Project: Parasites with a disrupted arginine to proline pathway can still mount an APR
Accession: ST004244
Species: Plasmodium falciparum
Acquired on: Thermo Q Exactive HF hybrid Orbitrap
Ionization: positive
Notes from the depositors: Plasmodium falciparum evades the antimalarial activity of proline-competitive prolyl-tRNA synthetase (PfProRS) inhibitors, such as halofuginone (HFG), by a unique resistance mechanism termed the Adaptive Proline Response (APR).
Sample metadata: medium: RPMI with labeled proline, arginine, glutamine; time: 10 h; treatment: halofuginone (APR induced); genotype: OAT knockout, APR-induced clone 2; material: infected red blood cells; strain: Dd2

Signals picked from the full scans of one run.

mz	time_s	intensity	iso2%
792.574	314	1.3e6	-
790.558	314	8.2e5	-
625.518	314	7.5e5	-
600.507	314	7.0e5	-
775.547	314	6.3e5	-
749.531	314	6.2e5	-
788.542	314	4.0e5	-
794.591	314	3.9e5	-
773.532	314	3.6e5	-
173.021	314	3.6e5	-
339.289	314	7.0e5	-
597.488	314	3.8e5	-
261.037	314	4.0e5	-
599.503	315	1.6e6	-
766.558	315	1.3e6	12
573.487	315	6.8e5	-
449.148	315	5.8e5	-
764.542	315	5.5e5	-
466.175	315	5.1e5	-
591.535	315	5.0e5	-
549.488	315	4.2e5	-
199.189	315	3.6e5	-
493.389	315	3.5e5	-
575.503	315	2.8e6	-
627.534	315	7.0e5	-
589.519	315	3.6e5	-
467.373	315	3.4e5	-
172.133	315	3.9e5	-
100.076	316	2.3e6	-
158.027	316	1.5e6	-
186.222	317	1.5e6	-
283.175	317	3.4e5	-
196.170	317	2.2e6	-
300.201	317	4.6e5	-
137.046	317	6.0e5	-
176.962	317	3.6e5	-
158.027	318	1.6e6	-
118.065	318	6.5e5	-
141.000	318	5.9e5	-
196.170	319	2.4e6	-
172.133	319	4.7e5	-
176.962	319	4.5e5	-
250.988	319	1.2e6	-
102.128	319	6.6e5	-
158.027	320	1.5e6	-
100.076	320	2.8e6	-
196.170	320	2.5e6	-
186.222	320	1.4e6	-
279.093	320	1.1e6	-
176.961	320	4.8e5	-
347.953	320	3.2e5	-
269.976	321	4.9e5	-
216.085	321	1.0e6	-
100.076	322	2.8e6	-
158.027	322	1.7e6	-
227.175	322	3.4e5	-
158.027	323	1.5e6	-
250.988	323	1.3e6	-
197.173	323	3.9e5	-
100.076	323	2.9e6	-
195.088	323	9.3e5	-
616.176	323	4.8e5	-
80.948	324	4.8e5	-
196.170	324	2.7e6	-
250.987	324	1.4e6	-
176.961	324	4.0e5	-
158.027	325	1.9e6	-
216.085	325	1.1e6	-
141.000	325	6.4e5	-
527.403	325	3.7e5	-
176.962	326	4.0e5	-
118.065	326	7.2e5	-
100.076	327	3.1e6	-
196.170	327	2.9e6	-
172.133	327	8.3e5	-
74.096	328	1.4e6	-
158.027	328	1.7e6	-
216.085	328	1.0e6	-
196.170	329	2.9e6	-
118.065	329	7.4e5	-
102.128	329	7.1e5	-
296.045	330	6.4e5	-
284.099	330	3.7e5	-
101.071	330	3.4e5	-
250.988	330	2.1e6	-
153.077	330	3.3e5	-
195.088	331	1.1e6	-
74.096	331	1.4e6	-
279.093	331	1.2e6	-
172.133	331	1.0e6	-
102.128	331	6.8e5	-
216.085	331	1.0e6	-
158.027	331	1.7e6	-
141.000	331	6.0e5	-
172.133	332	8.7e5	-
100.076	332	2.9e6	-
196.170	333	2.9e6	-
152.057	333	2.9e6	-
549.416	334	4.0e5	-
776.558	334	1.1e6	-
